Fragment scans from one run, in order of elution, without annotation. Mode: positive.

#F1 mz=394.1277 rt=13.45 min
s, over 33%: 376.310 / 351.846 / 349.891 / 347.891 / 329.876 / 328.855 / 322.835 / 291.910 / 253.918 / 161.945 / 140.976 / 118.088
m, 8 to 33%: 392.327 / 353.862 / 350.830 / 307.972 / 278.869 / 265.198 / 223.968 / 129.062 / 110.955 / 93.083

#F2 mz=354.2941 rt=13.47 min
s, over 33%: 103.076
m, 8 to 33%: 261.223 / 175.134 / 119.070 / 87.044
w, up to 8%: 286.890 / 262.225 / 261.240 / 163.132 / 149.136 / 145.098 / 125.098 / 119.087 / 107.085 / 104.079 / 95.088 / 79.053

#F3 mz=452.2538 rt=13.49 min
s, over 33%: 386.270 / 184.074 / 184.061
m, 8 to 33%: 421.749 / 414.328 / 360.801 / 359.221 / 348.829 / 336.017 / 327.804 / 300.814 / 300.066 / 270.862 / 258.229 / 252.097 / 233.939 / 155.009 / 148.040 / 147.119 / 118.982 / 114.055 / 104.109

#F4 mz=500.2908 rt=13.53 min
s, over 33%: 457.232
m, 8 to 33%: 471.420 / 463.032 / 458.249 / 458.233 / 457.717 / 457.206 / 439.218 / 413.164 / 337.275 / 201.088 / 195.003
w, up to 8%: 436.869 / 434.322 / 428.187 / 319.274 / 282.056 / 246.067 / 242.957 / 242.087 / 217.083 / 164.006

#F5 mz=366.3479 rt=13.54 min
s, over 33%: 307.266
m, 8 to 33%: 308.270 / 95.084 / 93.069 / 81.068
w, up to 8%: 338.947 / 337.897 / 319.876 / 309.955 / 307.336 / 304.901 / 266.149 / 237.875 / 229.146 / 226.910 / 203.112 / 199.877 / 156.958 / 125.989 / 109.117 / 84.052 / 79.052

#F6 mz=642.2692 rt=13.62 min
s, over 33%: 625.229 / 597.152 / 556.488 / 502.331 / 481.230 / 480.729 / 463.088 / 413.733 / 339.286 / 329.211 / 289.024 / 288.982 / 279.887 / 265.924 / 242.964 / 231.092 / 226.014 / 225.132 / 204.898 / 163.018 / 118.083 / 104.106

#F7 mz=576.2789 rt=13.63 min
s, over 33%: 571.363 / 482.677 / 385.834 / 346.822 / 235.236 / 140.065
m, 8 to 33%: 574.507 / 574.452 / 549.705 / 527.579 / 515.070 / 483.152 / 482.765 / 433.720 / 381.756 / 298.940 / 220.084 / 218.950 / 178.121 / 173.008 / 104.111 / 86.096

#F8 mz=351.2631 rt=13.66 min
s, over 33%: 286.885 / 228.892 / 175.130 / 103.073
m, 8 to 33%: 351.265 / 327.937 / 321.817 / 318.235 / 283.843 / 266.916 / 253.896 / 235.238 / 227.902 / 218.895 / 211.888 / 210.925 / 203.101 / 184.904 / 181.956 / 179.146 / 152.124 / 128.071

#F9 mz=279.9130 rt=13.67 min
s, over 33%: 219.059 / 167.032 / 149.022
m, 8 to 33%: 264.120 / 257.895 / 254.896 / 253.908 / 253.893 / 251.912 / 234.896 / 231.881 / 217.038 / 208.891 / 201.046 / 183.035 / 174.990 / 166.986 / 157.062 / 149.035 / 134.958 / 132.087 / 129.067

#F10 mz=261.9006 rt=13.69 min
s, over 33%: 258.885 / 256.909 / 255.902 / 254.909 / 251.908 / 238.885 / 238.053 / 209.902 / 149.986 / 116.972 / 84.959 / 76.934
m, 8 to 33%: 243.005 / 233.886 / 220.957 / 191.894 / 177.953 / 173.998 / 160.095 / 159.813 / 149.029 / 86.096

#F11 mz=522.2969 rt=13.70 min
s, over 33%: 337.275
m, 8 to 33%: 520.341 / 338.278 / 184.074
w, up to 8%: 339.282 / 337.318 / 124.999 / 104.109 / 86.097

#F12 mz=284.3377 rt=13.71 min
s, over 33%: 279.905 / 261.895 / 251.909 / 233.898 / 228.888
m, 8 to 33%: 279.922 / 270.919 / 269.925 / 260.043 / 258.887 / 256.892 / 252.905 / 249.873 / 238.878 / 235.897 / 235.884 / 231.899 / 228.910 / 228.897 / 208.883 / 148.964 / 116.975

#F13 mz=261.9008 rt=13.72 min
s, over 33%: 256.902 / 255.900 / 251.912 / 238.895 / 211.898 / 194.010 / 191.969 / 150.962 / 76.934
m, 8 to 33%: 255.911 / 248.899 / 244.925 / 238.883 / 237.901 / 210.973 / 210.920 / 179.023 / 159.973 / 151.010 / 125.948 / 118.957 / 115.959

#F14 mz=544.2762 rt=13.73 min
s, over 33%: 542.311 / 430.889 / 208.002 / 120.967
m, 8 to 33%: 529.402 / 501.942 / 494.750 / 480.772 / 458.068 / 457.246 / 457.236 / 437.176 / 393.249 / 346.343 / 318.910 / 283.973 / 267.890 / 199.133 / 177.013 / 143.114 / 132.103 / 118.084

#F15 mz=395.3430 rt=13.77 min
s, over 33%: 377.325 / 367.204 / 347.897 / 155.006
m, 8 to 33%: 370.903 / 370.878 / 369.847 / 351.839 / 350.896 / 349.894 / 348.898 / 348.880 / 333.828 / 313.837 / 311.233 / 253.918 / 253.195 / 251.176 / 219.890 / 143.090 / 135.974 / 118.978

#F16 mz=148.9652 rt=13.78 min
s, over 33%: 123.965 / 121.029 / 116.973
m, 8 to 33%: 144.986 / 102.969 / 91.056

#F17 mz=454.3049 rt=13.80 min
s, over 33%: 313.275
m, 8 to 33%: 436.279 / 314.279 / 282.277
w, up to 8%: 454.302 / 452.246 / 437.283 / 393.242 / 313.310 / 155.009

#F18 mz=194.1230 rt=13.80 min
s, over 33%: 135.044 / 107.049
m, 8 to 33%: 135.064 / 133.065 / 107.066 / 105.070
w, up to 8%: 190.986 / 167.992 / 165.116 / 159.063 / 158.980 / 137.978 / 136.046 / 134.017 / 123.966 / 122.034 / 107.136 / 105.088 / 103.050 / 95.053 / 90.048 / 83.047

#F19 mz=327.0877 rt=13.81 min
s, over 33%: 295.914 / 286.905 / 281.902 / 280.847 / 279.923 / 279.905 / 263.889 / 261.891 / 256.896 / 256.885 / 251.915 / 251.060 / 251.048 / 233.038 / 228.894 / 193.027 / 169.068 / 153.075 / 153.069 / 152.066 / 152.063
m, 8 to 33%: 153.078

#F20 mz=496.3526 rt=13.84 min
s, over 33%: 184.074
m, 8 to 33%: 478.329 / 184.094 / 104.105
w, up to 8%: 478.871 / 478.831 / 470.758 / 432.318 / 386.791 / 353.807 / 319.818 / 303.803 / 260.972 / 256.160 / 248.884 / 211.866 / 185.079 / 177.084 / 157.017 / 140.992 / 140.064 / 124.999

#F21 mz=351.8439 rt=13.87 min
s, over 33%: 347.897 / 338.343 / 335.148 / 322.914 / 288.918 / 288.879 / 288.876 / 286.890 / 286.876 / 260.887 / 235.903 / 167.885 / 140.069 / 103.075
m, 8 to 33%: 309.982 / 289.248 / 288.106 / 247.897 / 228.877 / 195.116 / 192.019 / 129.940

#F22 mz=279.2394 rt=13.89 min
s, over 33%: 220.063 / 219.070 / 219.052 / 207.896 / 201.047 / 195.245 / 173.055 / 173.052 / 173.047 / 171.037 / 154.077 / 149.026 / 128.063 / 123.117 / 109.103 / 99.045 / 95.086
m, 8 to 33%: 235.917 / 230.923 / 147.078 / 97.070 / 91.057

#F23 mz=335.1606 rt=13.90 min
s, over 33%: 288.886 / 286.885 / 248.897 / 202.889 / 196.903
m, 8 to 33%: 323.963 / 311.896 / 309.942 / 290.888 / 284.941 / 266.897 / 238.918 / 236.870 / 234.882 / 231.870 / 217.890 / 215.920 / 214.988 / 169.014 / 166.976 / 134.082 / 119.956

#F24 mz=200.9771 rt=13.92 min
s, over 33%: 178.974 / 177.951 / 151.984 / 150.989 / 133.976 / 132.963
m, 8 to 33%: 196.961 / 193.090 / 191.009 / 176.147 / 164.945 / 159.994 / 158.159 / 149.981 / 142.984 / 135.982 / 119.953 / 118.044 / 116.999 / 115.961 / 114.961 / 84.960

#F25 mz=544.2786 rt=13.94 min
s, over 33%: 457.231 / 337.272 / 195.002 / 120.970
m, 8 to 33%: 506.018 / 486.735 / 485.809 / 469.826 / 458.256 / 458.241 / 457.268 / 440.219 / 439.777 / 439.227 / 231.011 / 207.998 / 93.070
w, up to 8%: 491.875 / 325.253 / 271.916 / 184.068 / 100.077

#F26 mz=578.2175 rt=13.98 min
s, over 33%: 475.155 / 473.163
m, 8 to 33%: 476.150 / 474.161 / 473.212 / 321.002 / 292.172 / 140.070
w, up to 8%: 576.206 / 477.152 / 476.199 / 475.129 / 471.169 / 353.178 / 349.029 / 322.011 / 321.027 / 247.953 / 228.944 / 197.043 / 181.054 / 153.020

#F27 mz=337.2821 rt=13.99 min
s, over 33%: 290.876 / 289.876 / 288.879 / 223.896 / 221.890 / 151.147
m, 8 to 33%: 320.837 / 295.036 / 285.196 / 275.957 / 275.126 / 254.935 / 253.910 / 220.879 / 199.042 / 193.013 / 181.157 / 147.117 / 140.065 / 111.041 / 100.087 / 97.112

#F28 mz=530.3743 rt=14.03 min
s, over 33%: 250.120 / 121.077
m, 8 to 33%: 251.121 / 233.096 / 232.109
w, up to 8%: 250.174 / 250.156 / 250.153 / 233.112 / 233.108 / 187.087 / 186.104 / 130.050 / 118.086

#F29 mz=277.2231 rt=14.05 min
s, over 33%: 270.925 / 252.906 / 251.933 / 251.902 / 231.896 / 229.903 / 219.054 / 165.967 / 149.026 / 143.086 / 142.061 / 135.098 / 133.021 / 121.106 / 121.031 / 115.986 / 97.067 / 93.071 / 91.054
m, 8 to 33%: 272.914 / 133.104 / 107.083

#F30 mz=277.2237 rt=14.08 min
s, over 33%: 277.223 / 269.921 / 254.910 / 253.907 / 252.912 / 251.912 / 239.885 / 235.901 / 219.059 / 201.050 / 173.051 / 149.020 / 148.961
m, 8 to 33%: 232.901 / 231.944 / 183.038 / 176.989 / 170.024 / 149.131 / 135.970 / 133.019 / 117.982

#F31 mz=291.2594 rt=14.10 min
s, over 33%: 286.885 / 262.884 / 250.892 / 229.902 / 228.879 / 217.890 / 184.889 / 133.978
m, 8 to 33%: 262.900 / 247.970 / 246.908 / 245.877 / 236.894 / 235.217 / 232.899 / 231.078 / 217.202 / 209.876 / 151.146 / 149.021 / 147.082 / 141.981

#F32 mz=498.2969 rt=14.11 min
s, over 33%: 314.277 / 313.276
m, 8 to 33%: 475.767 / 468.831 / 455.770 / 452.714 / 433.761 / 354.832 / 326.277 / 320.824 / 313.322 / 313.297 / 309.942 / 184.075
w, up to 8%: 404.805 / 403.746 / 383.844 / 366.822 / 253.197 / 222.884 / 115.963 / 89.060

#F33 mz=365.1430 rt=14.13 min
s, over 33%: 360.816 / 353.920 / 330.829 / 310.983 / 308.900 / 307.303 / 307.252 / 305.902 / 281.907 / 272.174 / 243.924 / 233.902 / 228.894 / 225.889 / 212.888 / 192.102 / 189.006 / 185.018 / 166.992 / 149.027 / 111.044 / 83.085

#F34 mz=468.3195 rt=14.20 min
s, over 33%: 451.265 / 402.907 / 400.819 / 390.985 / 344.832 / 341.084 / 340.799 / 328.270 / 327.290 / 306.815 / 302.825 / 279.849 / 242.289 / 229.927 / 229.011 / 219.070 / 213.124 / 178.127 / 164.910 / 158.005 / 146.098 / 115.989

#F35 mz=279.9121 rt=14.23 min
s, over 33%: 219.058 / 149.024
m, 8 to 33%: 278.215 / 258.887 / 253.894 / 237.889 / 220.059 / 218.013 / 210.904 / 173.052 / 171.038 / 157.017 / 150.027 / 149.042 / 140.071 / 134.004 / 125.028 / 119.086 / 108.971 / 105.069 / 105.035 / 95.003

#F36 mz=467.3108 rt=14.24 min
s, over 33%: 446.220 / 440.421 / 427.848 / 425.278 / 419.750 / 419.727 / 408.120 / 401.782 / 385.847 / 379.174 / 315.159 / 305.819 / 259.012 / 258.951 / 213.109 / 180.131 / 169.984 / 161.011 / 143.004 / 136.989 / 135.079 / 119.062

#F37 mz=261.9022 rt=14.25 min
s, over 33%: 256.893 / 229.905 / 228.891 / 208.004 / 151.982 / 148.964 / 109.103
m, 8 to 33%: 253.899 / 252.841 / 246.920 / 237.886 / 235.910 / 216.983 / 211.910 / 211.894 / 192.000 / 189.160 / 189.126 / 157.079 / 148.982 / 117.958 / 101.051

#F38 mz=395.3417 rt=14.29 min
s, over 33%: 378.319 / 377.318 / 351.857 / 351.835 / 347.902 / 347.887 / 253.910 / 228.887 / 157.103 / 133.979
m, 8 to 33%: 375.309 / 373.804 / 372.900 / 349.837 / 320.029 / 303.825 / 302.750 / 271.918 / 205.017 / 197.134 / 179.189 / 141.079

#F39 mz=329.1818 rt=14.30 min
s, over 33%: 329.177 / 281.898 / 264.891 / 263.890 / 261.900 / 253.911
m, 8 to 33%: 324.142 / 306.890 / 304.180 / 283.912 / 281.927 / 269.913 / 263.921 / 252.912 / 248.909 / 228.897 / 227.903 / 190.986 / 171.136 / 171.008 / 109.956 / 100.076

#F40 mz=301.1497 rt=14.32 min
s, over 33%: 299.348 / 299.062 / 279.905 / 269.928 / 263.090 / 261.919 / 261.889 / 253.913 / 251.909 / 245.102 / 245.079 / 241.247 / 237.889 / 235.896 / 219.222 / 192.062 / 184.929 / 171.976 / 171.026 / 166.966 / 141.982 / 133.086

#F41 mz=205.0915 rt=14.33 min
s, over 33%: 149.023
m, 8 to 33%: 136.988 / 135.971 / 133.975
w, up to 8%: 180.999 / 168.976 / 167.967 / 167.039 / 152.003 / 150.049 / 150.036 / 147.093 / 135.984 / 122.979 / 121.075 / 121.040 / 121.026 / 116.974 / 111.974 / 102.092 / 91.946 / 86.097

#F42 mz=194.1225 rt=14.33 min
s, over 33%: 135.043 / 107.049
m, 8 to 33%: 194.119 / 192.138 / 192.127 / 136.046 / 135.056 / 133.064 / 105.070 / 89.041
w, up to 8%: 134.066 / 123.986 / 121.075 / 108.054 / 103.106 / 97.006 / 96.051 / 95.085 / 90.042 / 89.053 / 79.056 / 77.045

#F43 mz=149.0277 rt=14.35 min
s, over 33%: 121.038 / 121.029
m, 8 to 33%: 122.034 / 111.043 / 93.033
w, up to 8%: 123.034 / 121.054 / 98.037 / 80.029

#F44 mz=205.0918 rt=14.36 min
s, over 33%: 149.036 / 149.023
m, 8 to 33%: 161.021 / 149.086 / 121.031 / 117.066
w, up to 8%: 191.153 / 167.034 / 164.972 / 150.036 / 149.053 / 148.999 / 140.066 / 136.987 / 136.977 / 134.995 / 133.980 / 132.968 / 121.971 / 98.096 / 91.970 / 91.053

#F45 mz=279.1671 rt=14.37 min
s, over 33%: 149.024
m, 8 to 33%: 150.027 / 121.029
w, up to 8%: 167.035

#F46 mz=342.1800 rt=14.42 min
s, over 33%: 327.073 / 303.177 / 301.146 / 261.892 / 165.068
m, 8 to 33%: 297.901 / 289.985 / 288.889 / 277.878 / 276.851 / 264.102 / 259.883 / 248.964 / 246.908 / 241.197 / 225.897 / 207.179 / 202.877 / 183.188 / 171.100 / 125.093 / 95.047

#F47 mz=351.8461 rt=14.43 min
s, over 33%: 286.873 / 266.893 / 253.902 / 227.196 / 169.882 / 133.977 / 107.086 / 103.074
m, 8 to 33%: 308.902 / 290.901 / 288.897 / 279.905 / 233.897 / 216.116 / 213.165 / 204.051 / 186.945 / 173.005 / 165.069 / 151.097 / 140.070 / 133.099

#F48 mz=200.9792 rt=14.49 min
s, over 33%: 151.983 / 148.961 / 133.969 / 132.971 / 132.963 / 116.974
m, 8 to 33%: 198.000 / 187.969 / 180.001 / 177.953 / 172.995 / 167.979 / 167.967 / 165.996 / 161.970 / 158.972 / 156.002 / 155.973 / 152.007 / 130.071 / 117.981 / 105.983

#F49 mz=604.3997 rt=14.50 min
s, over 33%: 263.165 / 207.103 / 177.128
m, 8 to 33%: 531.299 / 475.236 / 264.168 / 219.139 / 178.131 / 163.077 / 121.064
w, up to 8%: 532.303 / 476.237 / 263.203 / 208.103 / 177.170 / 161.096 / 87.044

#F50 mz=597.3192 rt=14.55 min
s, over 33%: 337.275
m, 8 to 33%: 339.277 / 338.278 / 337.316 / 337.299
w, up to 8%: 562.186 / 543.207 / 438.970 / 338.302 / 314.279 / 303.973 / 301.152 / 254.922 / 250.946 / 245.239 / 238.938 / 186.019 / 133.100 / 105.041 / 104.105 / 95.085 / 81.071

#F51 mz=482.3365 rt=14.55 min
s, over 33%: 341.309
m, 8 to 33%: 464.316 / 342.313 / 342.292 / 341.331 / 310.311
w, up to 8%: 465.228 / 449.313 / 421.272 / 391.724 / 379.111 / 331.894 / 331.813 / 328.264 / 311.823 / 262.907 / 216.098 / 216.058 / 209.032 / 175.017 / 140.068 / 89.061

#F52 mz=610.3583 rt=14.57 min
s, over 33%: 337.276
m, 8 to 33%: 573.234 / 420.739 / 338.291 / 338.276 / 210.976 / 95.084
w, up to 8%: 526.732 / 489.197 / 456.781 / 379.335 / 377.842 / 359.993 / 346.149 / 337.760 / 319.769 / 293.258 / 256.059 / 199.126 / 173.026 / 163.112 / 81.074

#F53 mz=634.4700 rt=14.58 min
s, over 33%: 594.062 / 580.337 / 569.034 / 527.667 / 525.693 / 491.283 / 407.282 / 367.702 / 323.266 / 316.090 / 283.216 / 271.265 / 234.931 / 219.131 / 171.096 / 165.165 / 140.990 / 140.070 / 133.088 / 122.068 / 119.088 / 89.061

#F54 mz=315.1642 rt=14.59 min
s, over 33%: 285.209 / 274.924 / 270.870 / 267.890 / 256.917 / 251.919 / 251.908 / 244.946 / 239.882 / 194.941 / 181.157 / 177.113 / 159.061 / 155.118 / 150.961 / 149.060 / 142.130 / 139.994 / 135.974 / 133.973 / 103.075 / 93.068

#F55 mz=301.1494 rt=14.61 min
s, over 33%: 255.900 / 251.921 / 228.896 / 159.113
m, 8 to 33%: 293.919 / 279.885 / 278.920 / 278.905 / 261.878 / 237.904 / 230.885 / 217.864 / 213.151 / 210.887 / 191.055 / 182.040 / 173.040 / 161.131 / 152.979 / 147.115 / 118.077 / 89.064

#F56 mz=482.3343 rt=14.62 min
s, over 33%: 341.308
m, 8 to 33%: 436.273 / 421.274 / 419.307 / 385.216 / 342.308 / 310.322 / 308.106 / 283.175 / 281.855 / 263.240 / 244.889 / 227.984 / 227.203 / 224.911 / 216.065 / 194.053 / 187.111 / 177.109 / 155.008 / 95.050 / 88.037

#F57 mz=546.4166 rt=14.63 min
s, over 33%: 530.372 / 529.386 / 529.364 / 496.853 / 472.963 / 403.243 / 269.178 / 133.090
m, 8 to 33%: 531.443 / 511.157 / 502.930 / 462.755 / 452.355 / 451.350 / 369.227 / 345.964 / 308.254 / 291.228 / 246.886 / 241.137 / 232.936 / 228.074

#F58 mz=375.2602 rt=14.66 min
s, over 33%: 357.097 / 355.119 / 353.829 / 347.093 / 340.177 / 337.886 / 329.267 / 327.058 / 318.036 / 310.273 / 236.164 / 228.919 / 228.076 / 184.122 / 172.036 / 157.957 / 155.994 / 139.075 / 130.091 / 125.133 / 109.046 / 90.976

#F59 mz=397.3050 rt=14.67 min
s, over 33%: 351.840
m, 8 to 33%: 373.910 / 369.857 / 368.780 / 352.828 / 351.876 / 349.841 / 333.817 / 322.073 / 297.119 / 219.011 / 218.868 / 214.916 / 196.131 / 196.120 / 178.125 / 174.988 / 166.988 / 149.989 / 144.053 / 133.977 / 105.039

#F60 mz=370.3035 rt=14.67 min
s, over 33%: 227.128
m, 8 to 33%: 368.435 / 331.339 / 324.325 / 258.862 / 228.131 / 227.157 / 165.090 / 158.995 / 121.066
w, up to 8%: 329.172 / 291.241 / 287.192 / 259.059 / 248.860 / 236.934 / 227.253 / 167.105 / 165.075 / 155.993 / 132.076 / 90.065
